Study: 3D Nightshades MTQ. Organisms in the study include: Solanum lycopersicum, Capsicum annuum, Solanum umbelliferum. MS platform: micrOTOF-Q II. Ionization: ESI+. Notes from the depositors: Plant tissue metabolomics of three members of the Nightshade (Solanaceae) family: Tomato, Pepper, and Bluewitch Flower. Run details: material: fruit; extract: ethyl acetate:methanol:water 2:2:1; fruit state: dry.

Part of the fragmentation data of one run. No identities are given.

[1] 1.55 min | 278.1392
* 91.053 = 151
* 92.054 = 31
* 93.069 = 157
* 100.075 = 22
* 110.096 = 161
* 118.065 = 20
* 120.075 = 21
* 121.066 = 32
* 125.061 = 37
* 131.052 = 41
* 132.083 = 25
* 137.064 = 25
* 140.102 = 34
* 144.078 = 23
* 146.063 = 28
* 150.059 = 16
* 151.041 = 667
* 152.047 = 52
* 157.095 = 33
* 177.052 = 59
* 186.092 = 23
* 187.041 = 15
* 204.100 = 23
* 214.090 = 17
* 216.105 = 18
* 219.142 = 21
* 221.091 = 42
* 230.077 = 21
* 232.103 = 32
* 233.074 = 30
* 242.105 = 22
* 260.109 = 64
* 261.086 = 21
* 262.071 = 25
* 276.123 = 51
* 278.142 = 999

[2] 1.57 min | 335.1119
* 95.045 = 74
* 121.070 = 57
* 124.039 = 87
* 137.060 = 89
* 145.032 = 117
* 147.051 = 55
* 148.050 = 52
* 151.046 = 66
* 160.073 = 81
* 168.063 = 62
* 170.067 = 100
* 177.062 = 70
* 182.095 = 70
* 193.079 = 60
* 197.067 = 76
* 198.105 = 84
* 202.142 = 60
* 208.057 = 58
* 213.069 = 71
* 223.094 = 149
* 233.097 = 62
* 234.126 = 123
* 239.089 = 62
* 240.096 = 62
* 246.114 = 84
* 255.105 = 49
* 268.078 = 100
* 269.096 = 71
* 273.058 = 47
* 275.116 = 421
* 276.128 = 58
* 280.121 = 83
* 287.107 = 125
* 289.128 = 73
* 315.105 = 164
* 333.120 = 999

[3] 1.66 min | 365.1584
* 97.029 = 24
* 120.076 = 33
* 121.069 = 23
* 136.061 = 988
* 137.063 = 21
* 138.086 = 21
* 145.027 = 68
* 147.045 = 63
* 148.061 = 91
* 156.043 = 20
* 161.055 = 23
* 170.063 = 17
* 177.057 = 83
* 184.100 = 18
* 190.068 = 17
* 204.128 = 597
* 205.133 = 47
* 218.105 = 32
* 220.107 = 24
* 225.095 = 26
* 226.076 = 17
* 227.048 = 18
* 229.141 = 18
* 261.131 = 27
* 279.171 = 26
* 290.154 = 19
* 305.157 = 176
* 306.159 = 75
* 308.176 = 18
* 309.094 = 97
* 310.235 = 24
* 327.098 = 17
* 348.211 = 22
* 362.210 = 53
* 363.165 = 412
* 365.158 = 999

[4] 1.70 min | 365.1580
* 119.049 = 12
* 136.060 = 31
* 145.030 = 11
* 147.048 = 20
* 204.125 = 35
* 218.102 = 18
* 305.159 = 347
* 306.163 = 52
* 307.172 = 13
* 363.163 = 999

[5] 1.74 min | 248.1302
* 91.052 = 335
* 92.059 = 31
* 93.068 = 359
* 94.071 = 58
* 104.908 = 25
* 105.033 = 19
* 108.093 = 20
* 110.097 = 375
* 121.029 = 730
* 122.037 = 24
* 123.033 = 33
* 133.059 = 19
* 136.049 = 15
* 138.058 = 33
* 163.039 = 14
* 220.074 = 44
* 248.129 = 999

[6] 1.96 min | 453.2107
* 95.061 = 11
* 97.022 = 11
* 106.028 = 18
* 113.070 = 18
* 122.029 = 11
* 124.038 = 16
* 145.030 = 12
* 149.078 = 10
* 177.054 = 27
* 224.100 = 14
* 243.067 = 10
* 299.060 = 15
* 300.063 = 24
* 301.064 = 23
* 329.068 = 12
* 330.076 = 26
* 331.062 = 18
* 354.076 = 12
* 355.071 = 11
* 393.208 = 178
* 394.212 = 36
* 414.091 = 11
* 415.088 = 12
* 451.216 = 999
* 453.215 = 56

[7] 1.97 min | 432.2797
* 107.081 = 419
* 109.022 = 272
* 121.065 = 377
* 124.035 = 328
* 135.083 = 217
* 143.084 = 265
* 149.060 = 300
* 151.043 = 999
* 154.046 = 286
* 165.051 = 293
* 177.059 = 307
* 195.034 = 293
* 196.101 = 265
* 206.080 = 293
* 207.058 = 210
* 218.121 = 259
* 224.083 = 286
* 259.083 = 224
* 259.175 = 230
* 261.131 = 342
* 262.144 = 692
* 263.144 = 719
* 265.100 = 224
* 268.086 = 391
* 273.171 = 370
* 293.086 = 265
* 298.100 = 328
* 307.142 = 224
* 321.090 = 280
* 323.085 = 238
* 325.080 = 265
* 349.187 = 217
* 366.125 = 293
* 369.877 = 272
* 412.132 = 230
* 430.177 = 314

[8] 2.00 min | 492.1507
* 103.050 = 165
* 109.096 = 73
* 124.040 = 57
* 125.058 = 48
* 127.037 = 64
* 128.069 = 74
* 131.049 = 999
* 132.054 = 81
* 133.063 = 46
* 137.067 = 124
* 145.030 = 58
* 148.048 = 44
* 151.039 = 604
* 160.075 = 335
* 163.073 = 115
* 166.088 = 55
* 169.047 = 56
* 175.042 = 45
* 177.054 = 163
* 188.078 = 46
* 205.054 = 56
* 207.070 = 120
* 208.075 = 72
* 213.126 = 44
* 265.097 = 48
* 295.079 = 72
* 310.114 = 160
* 324.112 = 53
* 328.176 = 56
* 351.112 = 68
* 353.125 = 64
* 370.179 = 59
* 437.197 = 53
* 472.220 = 46
* 490.268 = 65
* 492.144 = 69

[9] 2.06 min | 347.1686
* 105.068 = 35
* 116.064 = 34
* 119.082 = 94
* 121.075 = 42
* 122.106 = 53
* 131.085 = 48
* 133.063 = 30
* 137.061 = 45
* 145.026 = 70
* 151.045 = 32
* 176.081 = 29
* 187.120 = 41
* 195.054 = 95
* 198.101 = 31
* 207.144 = 43
* 217.063 = 50
* 230.067 = 44
* 238.090 = 30
* 241.094 = 57
* 251.076 = 106
* 263.076 = 31
* 273.086 = 31
* 281.091 = 187
* 282.086 = 30
* 284.200 = 54
* 286.215 = 32
* 299.112 = 61
* 302.131 = 60
* 304.128 = 30
* 309.083 = 74
* 310.102 = 43
* 327.098 = 136
* 329.111 = 39
* 344.089 = 30
* 345.189 = 55
* 347.167 = 999

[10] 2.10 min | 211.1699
* 91.052 = 43
* 95.074 = 26
* 115.056 = 113
* 120.079 = 55
* 136.021 = 27
* 141.071 = 32
* 167.069 = 53
* 168.079 = 28
* 169.074 = 28
* 179.058 = 24
* 182.102 = 29
* 184.087 = 21
* 185.069 = 59
* 194.092 = 28
* 195.092 = 999
* 196.099 = 84
* 209.116 = 21

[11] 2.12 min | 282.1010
* 103.055 = 107
* 107.081 = 116
* 120.081 = 349
* 121.085 = 135
* 135.082 = 107
* 137.059 = 305
* 145.030 = 126
* 149.058 = 40
* 152.091 = 49
* 163.046 = 44
* 164.051 = 44
* 165.091 = 40
* 205.084 = 53
* 208.099 = 87
* 221.103 = 50
* 222.082 = 37
* 225.114 = 999
* 226.120 = 70
* 236.109 = 39
* 237.093 = 36
* 239.074 = 43
* 258.137 = 69
* 267.099 = 37

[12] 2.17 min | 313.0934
* 116.067 = 71
* 146.076 = 67
* 151.042 = 999
* 152.045 = 134
* 156.082 = 46
* 167.062 = 73
* 177.124 = 55
* 195.053 = 73
* 209.105 = 64
* 211.086 = 191
* 213.072 = 55
* 219.092 = 76
* 220.097 = 55
* 222.070 = 51
* 225.070 = 52
* 231.097 = 107
* 232.096 = 74
* 235.097 = 61
* 237.102 = 57
* 238.180 = 52
* 239.087 = 125
* 247.088 = 74
* 249.104 = 274
* 250.107 = 65
* 251.111 = 58
* 255.071 = 67
* 262.108 = 46
* 265.090 = 152
* 270.275 = 73
* 271.293 = 79
* 275.086 = 162
* 279.094 = 46
* 283.110 = 197
* 284.103 = 60
* 308.033 = 61
* 311.100 = 277

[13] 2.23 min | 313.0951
* 97.025 = 187
* 105.072 = 58
* 108.020 = 55
* 109.035 = 34
* 112.113 = 49
* 116.069 = 61
* 120.079 = 193
* 121.083 = 44
* 125.058 = 64
* 128.072 = 97
* 133.032 = 42
* 138.088 = 55
* 141.074 = 40
* 145.026 = 49
* 151.041 = 999
* 152.040 = 90
* 167.058 = 44
* 168.066 = 57
* 170.092 = 49
* 185.071 = 90
* 193.074 = 30
* 206.086 = 59
* 207.107 = 45
* 211.088 = 235
* 217.108 = 33
* 219.092 = 81
* 221.083 = 40
* 235.087 = 36
* 239.082 = 67
* 247.089 = 55
* 265.096 = 69
* 270.282 = 36
* 283.109 = 484
* 284.115 = 36
* 297.122 = 47

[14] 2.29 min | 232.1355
* 81.052 = 26
* 91.051 = 342
* 92.058 = 24
* 93.067 = 641
* 94.069 = 51
* 95.073 = 16
* 105.031 = 590
* 106.037 = 47
* 110.096 = 545
* 111.099 = 63
* 122.057 = 30
* 232.135 = 999

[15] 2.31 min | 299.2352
* 97.062 = 93
* 119.083 = 120
* 121.058 = 39
* 137.056 = 70
* 147.119 = 85
* 157.104 = 77
* 165.128 = 51
* 166.134 = 72
* 167.070 = 36
* 176.115 = 49
* 185.073 = 47
* 193.128 = 32
* 195.085 = 57
* 211.137 = 69
* 212.128 = 44
* 223.086 = 93
* 229.143 = 80
* 236.194 = 45
* 254.091 = 27
* 254.218 = 37
* 264.200 = 295
* 265.206 = 51
* 282.209 = 999
* 283.102 = 47
* 283.209 = 112
* 299.231 = 696

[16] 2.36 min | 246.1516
* 91.052 = 138
* 92.055 = 12
* 93.067 = 255
* 94.071 = 41
* 95.083 = 19
* 96.083 = 10
* 105.031 = 39
* 109.102 = 9
* 124.112 = 848
* 125.114 = 81
* 146.061 = 9
* 228.231 = 24
* 246.151 = 999

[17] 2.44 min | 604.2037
* 84.080 = 19
* 137.060 = 17
* 142.085 = 28
* 144.103 = 94
* 151.041 = 17
* 228.124 = 16
* 252.123 = 22
* 265.140 = 16
* 270.134 = 91
* 271.132 = 21
* 288.147 = 930
* 289.148 = 142
* 290.155 = 25
* 302.040 = 23
* 316.055 = 12
* 317.067 = 999
* 318.072 = 186
* 319.074 = 37
* 461.107 = 14
* 604.201 = 359

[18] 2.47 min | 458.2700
* 84.077 = 35
* 95.046 = 15
* 107.087 = 30
* 124.039 = 17
* 135.117 = 13
* 137.057 = 34
* 142.087 = 17
* 144.103 = 166
* 145.101 = 26
* 151.038 = 18
* 175.051 = 13
* 177.066 = 14
* 214.063 = 14
* 228.127 = 13
* 245.106 = 16
* 246.135 = 31
* 270.134 = 61
* 272.134 = 21
* 288.145 = 573
* 289.149 = 107
* 290.149 = 18
* 304.137 = 56
* 306.154 = 122
* 307.163 = 23
* 309.111 = 35
* 360.200 = 22
* 366.103 = 20
* 369.140 = 21
* 381.132 = 129
* 382.134 = 34
* 399.139 = 38
* 400.145 = 16
* 440.264 = 95
* 441.275 = 16
* 455.220 = 16
* 458.274 = 999

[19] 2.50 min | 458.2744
* 95.082 = 87
* 119.063 = 92
* 125.046 = 49
* 142.087 = 41
* 144.105 = 230
* 145.103 = 43
* 151.040 = 79
* 173.133 = 41
* 177.058 = 66
* 206.046 = 47
* 211.071 = 38
* 221.091 = 47
* 233.070 = 41
* 246.124 = 41
* 251.103 = 41
* 263.099 = 44
* 268.079 = 39
* 270.136 = 89
* 274.135 = 42
* 288.145 = 839
* 289.148 = 185
* 291.074 = 40
* 304.142 = 44
* 306.154 = 302
* 307.155 = 56
* 309.112 = 60
* 369.137 = 122
* 381.132 = 292
* 382.133 = 88
* 383.122 = 40
* 399.145 = 111
* 400.143 = 41
* 440.264 = 155
* 442.222 = 40
* 455.209 = 68
* 458.273 = 999

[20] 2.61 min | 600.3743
* 104.106 = 74
* 106.028 = 90
* 107.076 = 50
* 109.028 = 65
* 109.098 = 111
* 112.079 = 56
* 113.057 = 194
* 124.041 = 120
* 127.109 = 68
* 141.059 = 44
* 145.097 = 52
* 151.039 = 152
* 178.058 = 45
* 197.123 = 44
* 219.136 = 45
* 227.124 = 57
* 233.044 = 41
* 250.070 = 105
* 253.196 = 52
* 268.089 = 143
* 269.092 = 51
* 275.167 = 47
* 283.094 = 49
* 286.199 = 68
* 290.219 = 85
* 294.169 = 42
* 299.205 = 44
* 303.075 = 44
* 307.104 = 49
* 324.219 = 45
* 343.231 = 45
* 361.237 = 196
* 363.251 = 68
* 422.329 = 94
* 598.353 = 74
* 600.373 = 999

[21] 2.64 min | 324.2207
* 91.051 = 21
* 93.066 = 81
* 94.067 = 9
* 95.082 = 12
* 109.099 = 8
* 124.041 = 7
* 124.111 = 209
* 125.114 = 22
* 132.070 = 14
* 137.059 = 28
* 140.106 = 21
* 175.081 = 16
* 233.109 = 10
* 281.188 = 15
* 291.125 = 7
* 322.206 = 15
* 324.219 = 999

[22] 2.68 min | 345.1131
* 119.083 = 103
* 122.033 = 158
* 128.063 = 66
* 131.050 = 111
* 137.059 = 853
* 138.061 = 76
* 147.082 = 116
* 155.057 = 74
* 160.053 = 169
* 163.075 = 66
* 175.077 = 440
* 195.058 = 144
* 205.053 = 214
* 207.092 = 72
* 209.073 = 79
* 211.053 = 110
* 213.064 = 98
* 221.074 = 73
* 222.081 = 63
* 225.066 = 151
* 235.088 = 86
* 237.067 = 103
* 251.084 = 184
* 252.087 = 78
* 263.082 = 207
* 265.065 = 97
* 281.093 = 585
* 282.098 = 79
* 291.077 = 219
* 292.080 = 95
* 299.103 = 354
* 300.101 = 101
* 309.089 = 999
* 310.090 = 231
* 327.099 = 561
* 328.100 = 161

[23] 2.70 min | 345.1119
* 119.090 = 64
* 122.032 = 58
* 132.056 = 67
* 137.059 = 342
* 138.063 = 52
* 145.068 = 52
* 155.060 = 65
* 175.077 = 228
* 182.067 = 58
* 183.057 = 99
* 195.059 = 175
* 197.071 = 53
* 209.071 = 58
* 211.060 = 52
* 221.071 = 60
* 222.077 = 104
* 225.066 = 120
* 227.082 = 58
* 233.088 = 49
* 235.092 = 55
* 237.067 = 130
* 250.081 = 52
* 251.086 = 324
* 255.073 = 82
* 263.079 = 108
* 279.087 = 81
* 281.092 = 654
* 282.095 = 109
* 283.103 = 53
* 291.075 = 312
* 299.107 = 448
* 300.105 = 108
* 309.091 = 999
* 310.085 = 249
* 327.097 = 655
* 328.102 = 227

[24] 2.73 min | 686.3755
* 104.105 = 72
* 105.069 = 30
* 113.060 = 562
* 114.064 = 33
* 119.086 = 29
* 127.039 = 32
* 131.082 = 53
* 141.056 = 60
* 142.061 = 22
* 151.039 = 97
* 183.108 = 22
* 187.153 = 25
* 197.131 = 36
* 201.137 = 36
* 250.062 = 22
* 253.191 = 22
* 275.167 = 27
* 301.079 = 45
* 302.075 = 59
* 303.080 = 25
* 336.132 = 38
* 343.227 = 84
* 344.223 = 24
* 361.238 = 131
* 362.240 = 36
* 363.255 = 52
* 420.312 = 30
* 422.324 = 177
* 423.331 = 59
* 582.365 = 24
* 600.375 = 130
* 601.373 = 76
* 642.386 = 849
* 643.391 = 353
* 644.398 = 59
* 686.374 = 999

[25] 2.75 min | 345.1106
* 94.039 = 41
* 137.059 = 222
* 141.071 = 45
* 147.086 = 45
* 155.060 = 63
* 175.073 = 65
* 182.065 = 45
* 183.058 = 75
* 194.084 = 46
* 195.060 = 86
* 207.096 = 61
* 209.071 = 70
* 211.058 = 77
* 221.072 = 56
* 222.077 = 69
* 225.066 = 57
* 227.078 = 63
* 233.070 = 45
* 235.088 = 65
* 237.068 = 115
* 238.071 = 47
* 251.084 = 103
* 255.080 = 103
* 263.085 = 219
* 265.066 = 75
* 275.207 = 44
* 281.092 = 420
* 282.099 = 84
* 291.079 = 307
* 292.079 = 46
* 299.108 = 337
* 300.102 = 56
* 309.088 = 999
* 310.091 = 171
* 327.096 = 623
* 328.101 = 117

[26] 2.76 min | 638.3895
* 91.054 = 32
* 95.081 = 46
* 105.070 = 68
* 106.027 = 52
* 107.083 = 42
* 115.040 = 32
* 119.089 = 46
* 124.042 = 30
* 124.113 = 62
* 131.085 = 26
* 133.100 = 69
* 135.081 = 40
* 142.125 = 30
* 144.103 = 196
* 145.103 = 47
* 151.040 = 42
* 159.118 = 49
* 161.095 = 25
* 185.125 = 28
* 246.133 = 39
* 250.071 = 32
* 252.232 = 118
* 268.086 = 73
* 274.126 = 33
* 280.230 = 57
* 286.095 = 43
* 288.146 = 149
* 292.139 = 146
* 304.141 = 252
* 305.145 = 30
* 306.156 = 999
* 307.160 = 117
* 399.200 = 25
* 458.320 = 34
* 461.348 = 25
* 622.357 = 59

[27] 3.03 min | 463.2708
* 93.068 = 84
* 95.083 = 160
* 97.026 = 100
* 105.070 = 120
* 107.082 = 175
* 109.098 = 340
* 110.095 = 91
* 119.087 = 124
* 121.102 = 280
* 131.086 = 179
* 133.089 = 110
* 144.102 = 83
* 145.098 = 162
* 147.123 = 163
* 159.113 = 136
* 161.130 = 162
* 184.166 = 112
* 187.147 = 141
* 188.150 = 89
* 189.160 = 115
* 190.162 = 81
* 197.134 = 81
* 201.067 = 83
* 224.240 = 385
* 240.242 = 175
* 255.206 = 143
* 265.181 = 93
* 266.250 = 999
* 267.243 = 83
* 282.246 = 184
* 283.200 = 132
* 284.257 = 200
* 301.221 = 136
* 309.085 = 93
* 450.196 = 217
* 461.254 = 83

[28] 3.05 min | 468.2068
* 84.075 = 20
* 106.028 = 17
* 107.081 = 27
* 127.044 = 14
* 127.102 = 21
* 144.101 = 37
* 151.150 = 14
* 173.137 = 17
* 177.058 = 28
* 181.042 = 19
* 213.150 = 19
* 224.237 = 56
* 225.235 = 25
* 242.243 = 24
* 266.247 = 47
* 267.251 = 77
* 270.130 = 50
* 270.236 = 18
* 275.202 = 17
* 283.202 = 24
* 285.267 = 26
* 288.145 = 63
* 289.149 = 17
* 303.240 = 18
* 306.155 = 36
* 343.124 = 14
* 382.201 = 18
* 414.161 = 25
* 432.179 = 33
* 433.195 = 14
* 450.195 = 253
* 451.195 = 51
* 452.199 = 15
* 465.241 = 15
* 466.236 = 24
* 468.206 = 999

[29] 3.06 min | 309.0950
* 180.082 = 37
* 193.083 = 13
* 204.068 = 12
* 205.079 = 46
* 206.085 = 173
* 207.092 = 85
* 208.092 = 10
* 217.079 = 24
* 221.069 = 28
* 232.064 = 23
* 233.066 = 12
* 234.081 = 32
* 235.088 = 61
* 236.077 = 24
* 263.084 = 999
* 264.087 = 176
* 265.087 = 18
* 281.092 = 75
* 282.098 = 19
* 291.077 = 28
* 306.159 = 11

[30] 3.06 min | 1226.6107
* 107.084 = 30
* 129.055 = 40
* 135.115 = 29
* 144.102 = 357
* 145.048 = 39
* 145.104 = 35
* 151.037 = 31
* 268.084 = 20
* 270.133 = 19
* 271.240 = 31
* 288.146 = 66
* 304.142 = 74
* 306.153 = 183
* 325.105 = 19
* 430.135 = 19
* 450.196 = 416
* 451.205 = 82
* 452.199 = 25
* 466.190 = 81
* 468.206 = 999
* 469.206 = 256
* 470.211 = 73
* 596.248 = 29
* 612.242 = 21
* 614.259 = 73
* 756.446 = 39
* 757.455 = 39
* 784.439 = 19
* 884.493 = 20
* 902.502 = 26
* 918.507 = 35
* 1064.563 = 33
* 1065.550 = 21
* 1080.564 = 33
* 1081.564 = 21
* 1226.610 = 419

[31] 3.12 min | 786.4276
* 84.078 = 11
* 93.069 = 24
* 95.082 = 31
* 97.026 = 21
* 105.069 = 10
* 107.085 = 16
* 115.041 = 38
* 119.085 = 20
* 121.102 = 64
* 133.101 = 14
* 135.117 = 15
* 137.130 = 17
* 144.103 = 144
* 145.102 = 20
* 147.110 = 12
* 149.132 = 12
* 159.117 = 12
* 189.160 = 11
* 244.123 = 18
* 246.136 = 74
* 247.140 = 16
* 270.136 = 15
* 288.148 = 20
* 304.138 = 57
* 305.143 = 11
* 306.155 = 163
* 307.161 = 22
* 432.185 = 29
* 450.197 = 158
* 451.203 = 31
* 466.191 = 157
* 467.195 = 31
* 468.207 = 999
* 469.210 = 235
* 470.213 = 37
* 786.426 = 125

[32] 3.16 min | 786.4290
* 97.025 = 59
* 107.087 = 39
* 119.081 = 70
* 121.103 = 39
* 124.113 = 63
* 127.038 = 57
* 133.094 = 59
* 142.122 = 69
* 144.103 = 408
* 145.103 = 48
* 149.137 = 46
* 151.043 = 58
* 155.092 = 36
* 159.118 = 36
* 212.238 = 92
* 241.079 = 43
* 246.132 = 79
* 254.252 = 523
* 255.250 = 92
* 282.243 = 117
* 288.144 = 147
* 304.140 = 90
* 306.158 = 499
* 307.163 = 85
* 414.178 = 38
* 432.186 = 53
* 450.206 = 244
* 451.204 = 55
* 458.311 = 38
* 460.348 = 60
* 466.194 = 166
* 467.203 = 37
* 468.208 = 999
* 469.208 = 218
* 470.222 = 39
* 786.433 = 255

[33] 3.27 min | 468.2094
* 84.077 = 19
* 119.082 = 39
* 121.100 = 25
* 129.062 = 16
* 133.096 = 20
* 135.111 = 21
* 144.099 = 131
* 147.049 = 19
* 158.147 = 26
* 161.135 = 36
* 185.132 = 17
* 189.137 = 15
* 246.128 = 16
* 250.074 = 40
* 252.118 = 15
* 270.135 = 73
* 277.691 = 21
* 285.257 = 18
* 288.140 = 71
* 303.221 = 27
* 306.157 = 60
* 345.243 = 28
* 404.310 = 28
* 405.321 = 15
* 432.172 = 50
* 433.179 = 18
* 450.194 = 272
* 451.197 = 73
* 465.287 = 30
* 466.194 = 28
* 468.205 = 999

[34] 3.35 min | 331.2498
* 91.053 = 355
* 93.068 = 477
* 94.071 = 150
* 95.082 = 736
* 97.094 = 154
* 105.073 = 236
* 107.084 = 421
* 109.099 = 386
* 111.084 = 223
* 117.071 = 85
* 119.085 = 370
* 120.093 = 145
* 121.101 = 999
* 122.103 = 211
* 123.109 = 86
* 125.093 = 110
* 129.074 = 117
* 131.084 = 414
* 133.098 = 260
* 135.115 = 440
* 139.113 = 114
* 145.100 = 197
* 147.117 = 98
* 149.132 = 196
* 151.039 = 140
* 161.135 = 143
* 171.117 = 95
* 173.130 = 119
* 221.158 = 111
* 231.203 = 77
* 235.179 = 77
* 241.192 = 108
* 259.204 = 367
* 260.205 = 163
* 277.217 = 546
* 278.220 = 77

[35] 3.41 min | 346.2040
* 91.055 = 113
* 103.052 = 48
* 105.032 = 94
* 106.063 = 40
* 119.081 = 120
* 121.101 = 59
* 122.097 = 440
* 137.057 = 163
* 140.100 = 77
* 156.098 = 64
* 157.097 = 46
* 175.066 = 52
* 224.169 = 286
* 244.134 = 71
* 262.135 = 59
* 346.200 = 999

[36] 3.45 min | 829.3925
* 120.080 = 16
* 136.076 = 10
* 137.069 = 70
* 146.064 = 11
* 154.096 = 16
* 165.139 = 11
* 194.140 = 20
* 197.110 = 14
* 199.123 = 25
* 222.159 = 32
* 225.104 = 23
* 242.133 = 17
* 250.157 = 999
* 251.158 = 162
* 252.157 = 22
* 265.126 = 13
* 282.118 = 38
* 293.133 = 22
* 299.138 = 11
* 309.125 = 31
* 310.192 = 157
* 311.196 = 56
* 312.205 = 46
* 329.152 = 13
* 338.187 = 159
* 339.192 = 39
* 356.197 = 38
* 369.226 = 13
* 429.176 = 11
* 474.200 = 17
* 723.347 = 38
* 724.347 = 23
* 811.379 = 11
* 812.383 = 15
* 829.383 = 38

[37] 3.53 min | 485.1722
* 97.032 = 60
* 117.032 = 85
* 135.108 = 39
* 137.057 = 114
* 145.030 = 539
* 146.034 = 99
* 177.054 = 999
* 178.056 = 90
* 226.258 = 58
* 231.064 = 68
* 243.112 = 54
* 268.089 = 83
* 273.138 = 38
* 309.143 = 45
* 337.098 = 38
* 349.031 = 53
* 360.134 = 50
* 464.216 = 42
* 483.275 = 37

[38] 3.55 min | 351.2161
* 109.102 = 29
* 147.112 = 47
* 168.137 = 37
* 175.042 = 40
* 175.152 = 28
* 181.120 = 20
* 227.084 = 33
* 233.189 = 31
* 236.131 = 28
* 308.984 = 31
* 349.190 = 25
* 351.214 = 999

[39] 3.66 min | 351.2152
* 147.042 = 114
* 175.048 = 50
* 207.061 = 80
* 349.195 = 53
* 351.214 = 999

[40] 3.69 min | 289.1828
* 91.052 = 305
* 93.068 = 632
* 95.083 = 999
* 96.088 = 61
* 97.097 = 236
* 105.070 = 327
* 107.083 = 410
* 108.087 = 140
* 109.099 = 669
* 110.106 = 88
* 111.080 = 83
* 119.085 = 412
* 120.083 = 53
* 121.100 = 414
* 123.118 = 216
* 125.095 = 93
* 133.101 = 285
* 134.106 = 83
* 135.118 = 334
* 136.117 = 75
* 137.100 = 82
* 139.110 = 116
* 145.102 = 68
* 147.115 = 261
* 148.118 = 63
* 149.128 = 125
* 151.146 = 77
* 161.131 = 112
* 163.144 = 66
* 189.167 = 67
* 191.176 = 56
* 217.197 = 324
* 218.200 = 54
* 235.209 = 207
* 253.217 = 62
* 254.225 = 55
